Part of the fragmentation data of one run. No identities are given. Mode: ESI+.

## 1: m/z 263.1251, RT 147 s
68.0155 : 21 | 70.0316 : 82 | 84.0500 : 38 | 86.0289 : 29 | 91.0242 : 25 | 93.0400 : 18 | 103.0257 : 129 | 110.0434 : 20 | 116.0437 : 166 | 120.0544 : 1000 | 121.0575 : 70 | 129.0772 : 23 | 136.0526 : 15 | 160.0905 : 44 | 170.0476 : 67 | 170.0752 : 36 | 187.1032 : 43 | 215.1035 : 16

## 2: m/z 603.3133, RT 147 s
70.0317 : 50 | 130.0247 : 28 | 136.0514 : 99 | 147.0535 : 171 | 169.1127 : 144 | 197.1102 : 195 | 198.1122 : 28 | 227.0869 : 57 | 233.1128 : 71 | 244.1145 : 1000 | 245.1175 : 136 | 261.1098 : 59 | 342.1725 : 24 | 360.1835 : 42 | 407.1861 : 91 | 408.1892 : 25 | 504.2419 : 51 | 603.3129 : 210

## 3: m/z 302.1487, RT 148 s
70.0319 : 830 | 72.0477 : 306 | 84.0132 : 318 | 98.0312 : 129 | 110.0440 : 137 | 129.0776 : 206 | 130.0252 : 581 | 136.0515 : 1000 | 143.0943 : 136 | 147.0533 : 463 | 159.0702 : 149 | 169.1127 : 943 | 197.1099 : 935 | 198.1113 : 103 | 227.0866 : 446 | 233.1133 : 771 | 244.1140 : 567 | 261.1100 : 252

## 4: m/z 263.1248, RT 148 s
68.0155 : 19 | 70.0315 : 105 | 84.0492 : 37 | 86.0292 : 36 | 91.0236 : 23 | 93.0394 : 18 | 103.0259 : 137 | 110.0432 : 17 | 116.0440 : 140 | 120.0545 : 1000 | 121.0575 : 73 | 129.0769 : 21 | 146.0377 : 16 | 160.0903 : 51 | 170.0476 : 90 | 170.0755 : 33 | 187.1038 : 50 | 215.1009 : 24

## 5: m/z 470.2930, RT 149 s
70.0318 : 240 | 86.0656 : 193 | 127.0612 : 100 | 129.0770 : 145 | 130.0247 : 177 | 147.0533 : 593 | 155.0597 : 156 | 169.1124 : 185 | 183.1297 : 1000 | 184.1324 : 151 | 189.0676 : 109 | 197.1102 : 83 | 211.1268 : 617 | 212.1294 : 98 | 260.1465 : 271 | 357.2048 : 399 | 358.2083 : 76 | 470.2929 : 174

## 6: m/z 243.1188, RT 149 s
84.0133 : 835 | 84.0491 : 61 | 86.0656 : 1000 | 97.0098 : 49 | 105.0406 : 49 | 110.0441 : 53 | 120.0546 : 104 | 123.0002 : 138 | 132.0775 : 212 | 139.0332 : 51 | 166.0480 : 55 | 167.0316 : 55 | 182.0641 : 244 | 184.0593 : 76 | 197.1085 : 60 | 199.0717 : 128 | 209.0549 : 51 | 227.0684 : 500

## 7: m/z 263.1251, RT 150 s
68.0155 : 16 | 70.0318 : 94 | 84.0494 : 39 | 86.0292 : 39 | 86.0660 : 19 | 91.0239 : 36 | 93.0404 : 25 | 103.0259 : 133 | 110.0437 : 19 | 116.0437 : 170 | 120.0546 : 1000 | 121.0576 : 63 | 129.0778 : 25 | 136.0511 : 23 | 160.0903 : 36 | 170.0475 : 69 | 170.0750 : 37 | 187.1033 : 38

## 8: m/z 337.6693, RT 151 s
70.0318 : 208 | 72.0479 : 141 | 84.0134 : 38 | 115.0600 : 32 | 130.0250 : 256 | 136.0513 : 163 | 143.0944 : 668 | 144.0976 : 55 | 147.0533 : 524 | 148.0558 : 29 | 171.0923 : 97 | 227.0865 : 214 | 233.1130 : 430 | 234.1157 : 62 | 244.1144 : 1000 | 245.1169 : 104 | 261.1095 : 157 | 268.1529 : 24

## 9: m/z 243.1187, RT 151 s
70.0317 : 85 | 84.0132 : 819 | 84.0493 : 65 | 86.0657 : 1000 | 97.0099 : 110 | 105.0416 : 55 | 120.0546 : 77 | 123.0000 : 93 | 130.0245 : 49 | 132.0769 : 209 | 139.0328 : 82 | 166.0462 : 93 | 167.0309 : 98 | 182.0640 : 259 | 184.0587 : 73 | 197.1098 : 69 | 199.0716 : 46 | 227.0688 : 449

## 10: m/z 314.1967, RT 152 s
70.0319 : 142 | 84.0496 : 116 | 86.0657 : 158 | 98.0675 : 178 | 110.0432 : 99 | 112.0845 : 333 | 120.0548 : 139 | 129.0773 : 312 | 136.0513 : 128 | 139.0987 : 150 | 141.1151 : 88 | 155.0957 : 1000 | 156.0995 : 72 | 169.0547 : 173 | 169.1124 : 201 | 183.1300 : 83 | 197.1097 : 89 | 201.1051 : 615

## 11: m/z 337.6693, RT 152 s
70.0317 : 230 | 72.0478 : 152 | 84.0134 : 48 | 115.0596 : 37 | 130.0248 : 266 | 136.0514 : 189 | 143.0944 : 686 | 144.0973 : 49 | 147.0534 : 534 | 148.0566 : 33 | 171.0920 : 101 | 227.0867 : 213 | 233.1130 : 469 | 234.1159 : 58 | 244.1145 : 1000 | 245.1173 : 102 | 261.1098 : 149 | 268.1524 : 26

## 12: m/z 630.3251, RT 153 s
129.0771 : 59 | 147.0533 : 167 | 183.1301 : 41 | 197.1100 : 63 | 211.1269 : 43 | 217.1023 : 102 | 227.0868 : 63 | 240.1193 : 70 | 244.1144 : 1000 | 245.1167 : 159 | 312.1812 : 74 | 318.1559 : 58 | 369.1845 : 80 | 387.1955 : 77 | 391.1908 : 104 | 411.2537 : 91 | 627.3704 : 67 | 630.3246 : 276

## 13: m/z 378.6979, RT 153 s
70.0317 : 255 | 84.0497 : 305 | 110.0438 : 762 | 120.0545 : 190 | 127.0612 : 324 | 129.0772 : 715 | 155.0593 : 465 | 166.0400 : 371 | 209.0744 : 175 | 223.1390 : 194 | 224.1591 : 133 | 226.1031 : 169 | 234.1086 : 232 | 235.1048 : 144 | 251.1361 : 401 | 263.1255 : 1000 | 264.1288 : 157 | 339.1939 : 154

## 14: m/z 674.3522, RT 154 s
70.0320 : 33 | 130.0251 : 18 | 143.0942 : 25 | 147.0535 : 124 | 171.0921 : 27 | 227.0870 : 41 | 233.1131 : 139 | 234.1162 : 22 | 244.1146 : 1000 | 245.1175 : 137 | 246.1198 : 14 | 261.1097 : 77 | 262.1133 : 13 | 268.1526 : 51 | 407.1865 : 46 | 504.2421 : 163 | 505.2450 : 50 | 674.3507 : 13

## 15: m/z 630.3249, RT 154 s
129.0771 : 78 | 147.0533 : 170 | 169.1126 : 103 | 183.1297 : 106 | 197.1102 : 174 | 211.1269 : 121 | 217.1019 : 281 | 244.1145 : 1000 | 245.1172 : 152 | 294.1701 : 77 | 312.1819 : 205 | 318.1558 : 154 | 369.1841 : 80 | 391.1906 : 93 | 411.2537 : 239 | 627.3710 : 171 | 628.3732 : 77 | 630.3250 : 252

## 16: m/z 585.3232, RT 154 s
70.0317 : 106 | 101.0423 : 136 | 115.0599 : 114 | 148.0374 : 180 | 169.1127 : 219 | 197.1104 : 329 | 198.1067 : 220 | 214.1381 : 117 | 226.1027 : 1000 | 227.1054 : 131 | 325.1772 : 296 | 339.1936 : 302 | 371.1849 : 161 | 438.2655 : 157 | 469.2257 : 135 | 486.2522 : 609 | 487.2554 : 179 | 585.3232 : 547

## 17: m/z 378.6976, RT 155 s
70.0317 : 267 | 84.0494 : 276 | 110.0438 : 747 | 120.0544 : 231 | 127.0615 : 293 | 129.0770 : 755 | 155.0591 : 404 | 166.0396 : 382 | 209.0739 : 150 | 223.1385 : 177 | 226.1024 : 156 | 234.1078 : 249 | 235.1040 : 156 | 244.1151 : 138 | 251.1360 : 400 | 263.1252 : 1000 | 264.1285 : 150 | 339.1932 : 125

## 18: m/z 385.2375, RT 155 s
70.0318 : 204 | 86.0657 : 91 | 127.0613 : 460 | 128.0464 : 13 | 128.0641 : 34 | 143.0945 : 35 | 155.0593 : 429 | 156.0623 : 36 | 169.1126 : 82 | 171.0922 : 37 | 215.1221 : 1000 | 216.1254 : 106 | 217.1268 : 13 | 226.1391 : 30 | 254.1359 : 22 | 255.1203 : 36 | 272.1474 : 211 | 273.1507 : 28

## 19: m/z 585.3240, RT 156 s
70.0317 : 134 | 101.0423 : 143 | 148.0376 : 169 | 169.1126 : 221 | 197.1103 : 321 | 198.1065 : 236 | 214.1382 : 115 | 226.1027 : 1000 | 227.1015 : 138 | 325.1772 : 271 | 339.1939 : 293 | 344.1726 : 214 | 371.1848 : 154 | 438.2660 : 142 | 469.2261 : 120 | 486.2527 : 540 | 487.2560 : 159 | 585.3236 : 434

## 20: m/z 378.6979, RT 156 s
70.0319 : 224 | 84.0496 : 264 | 110.0437 : 671 | 120.0545 : 181 | 129.0770 : 790 | 166.0400 : 384 | 176.0981 : 92 | 198.1051 : 97 | 223.1390 : 185 | 226.1027 : 142 | 234.1086 : 208 | 235.1044 : 144 | 244.1145 : 143 | 251.1361 : 386 | 263.1256 : 1000 | 264.1292 : 152 | 336.1585 : 99 | 339.1936 : 104

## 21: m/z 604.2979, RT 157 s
70.0319 : 152 | 116.0440 : 180 | 136.0516 : 490 | 169.1130 : 612 | 197.1105 : 652 | 227.0870 : 834 | 233.1134 : 706 | 261.1102 : 1000 | 262.1132 : 185 | 326.1618 : 931 | 327.1648 : 174 | 342.1726 : 151 | 360.1841 : 435 | 441.2298 : 280 | 461.2360 : 194 | 489.2317 : 853 | 490.2347 : 282 | 604.2983 : 624

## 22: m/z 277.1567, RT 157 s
70.0318 : 597 | 84.0135 : 212 | 86.0658 : 318 | 98.0310 : 96 | 107.0214 : 89 | 126.0294 : 73 | 130.0249 : 472 | 136.0516 : 237 | 147.0535 : 329 | 169.1129 : 493 | 183.1299 : 893 | 184.1329 : 83 | 197.1100 : 161 | 211.1271 : 1000 | 212.1304 : 90 | 227.0869 : 259 | 244.1146 : 384 | 264.1933 : 103

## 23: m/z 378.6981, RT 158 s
70.0318 : 262 | 84.0495 : 364 | 86.0658 : 143 | 110.0439 : 844 | 120.0544 : 360 | 129.0769 : 968 | 136.0518 : 253 | 166.0401 : 400 | 223.1391 : 196 | 226.1022 : 184 | 234.1081 : 248 | 235.1041 : 154 | 244.1154 : 145 | 251.1361 : 437 | 263.1256 : 1000 | 264.1295 : 174 | 339.1929 : 124 | 364.1653 : 119

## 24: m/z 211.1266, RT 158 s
70.0318 : 319 | 86.0655 : 233 | 98.0310 : 233 | 110.0329 : 29 | 111.9992 : 46 | 114.0644 : 138 | 126.0534 : 37 | 127.0615 : 45 | 137.0471 : 40 | 138.1038 : 450 | 153.0435 : 133 | 154.0513 : 1000 | 155.0568 : 85 | 155.1324 : 170 | 166.1017 : 33 | 183.1294 : 316 | 194.0994 : 49 | 211.1270 : 464

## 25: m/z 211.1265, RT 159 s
70.0318 : 318 | 86.0655 : 248 | 98.0308 : 257 | 111.9992 : 35 | 114.0643 : 122 | 126.0534 : 33 | 127.0611 : 40 | 137.0469 : 45 | 138.1038 : 455 | 139.1067 : 30 | 153.0433 : 119 | 154.0513 : 1000 | 155.0567 : 79 | 155.1321 : 176 | 166.1019 : 31 | 183.1295 : 333 | 194.0989 : 48 | 211.1270 : 423

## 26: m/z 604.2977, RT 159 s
70.0318 : 605 | 129.0771 : 578 | 136.0517 : 733 | 155.0594 : 517 | 169.1128 : 769 | 171.0561 : 667 | 183.1297 : 395 | 189.0681 : 474 | 197.1100 : 861 | 226.1026 : 424 | 227.0869 : 918 | 230.0983 : 749 | 233.1136 : 682 | 244.1146 : 646 | 261.1098 : 1000 | 326.1618 : 873 | 489.2316 : 774 | 604.2974 : 532

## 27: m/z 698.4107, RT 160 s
171.0924 : 99 | 183.1300 : 407 | 199.0897 : 97 | 211.1273 : 518 | 215.1225 : 81 | 217.1019 : 654 | 218.1048 : 73 | 268.1528 : 233 | 294.1701 : 211 | 312.1817 : 1000 | 313.1847 : 193 | 318.1561 : 443 | 383.2220 : 165 | 482.2938 : 259 | 483.2965 : 82 | 510.2898 : 75 | 528.3008 : 523 | 529.3037 : 160

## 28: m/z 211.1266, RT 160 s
70.0319 : 378 | 86.0655 : 221 | 98.0310 : 309 | 110.0329 : 34 | 112.0001 : 33 | 114.0644 : 176 | 126.0538 : 31 | 127.0611 : 51 | 137.0470 : 49 | 138.1037 : 538 | 153.0438 : 130 | 154.0516 : 1000 | 155.0569 : 100 | 155.1318 : 173 | 166.1015 : 53 | 183.1298 : 323 | 194.0988 : 62 | 211.1270 : 513

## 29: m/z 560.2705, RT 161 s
70.0318 : 68 | 120.0547 : 134 | 141.0785 : 238 | 142.0816 : 22 | 148.0376 : 18 | 169.0764 : 368 | 170.0793 : 39 | 217.1168 : 73 | 245.0989 : 1000 | 246.1024 : 136 | 247.1018 : 17 | 298.1436 : 40 | 316.1552 : 86 | 317.1581 : 20 | 392.1747 : 100 | 393.1781 : 26 | 489.2317 : 25 | 560.2700 : 109

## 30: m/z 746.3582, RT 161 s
70.0317 : 241 | 127.0607 : 268 | 129.0772 : 361 | 155.0596 : 389 | 171.0558 : 313 | 217.1172 : 313 | 226.1023 : 241 | 233.1130 : 255 | 244.1136 : 418 | 244.1508 : 539 | 284.1128 : 523 | 383.1859 : 290 | 398.2031 : 241 | 497.2768 : 363 | 682.3560 : 373 | 743.4024 : 1000 | 744.4031 : 365 | 746.3603 : 580

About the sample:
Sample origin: Micrococcus sp.
Mass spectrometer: impact HD
Material: culture extract of skin isolate
Medium: TSB
Extract: SPE HLB, 100% MeOH elution
Setting: human skin isolate
Dataset: Human Skin Microbiome Isolates
Accession: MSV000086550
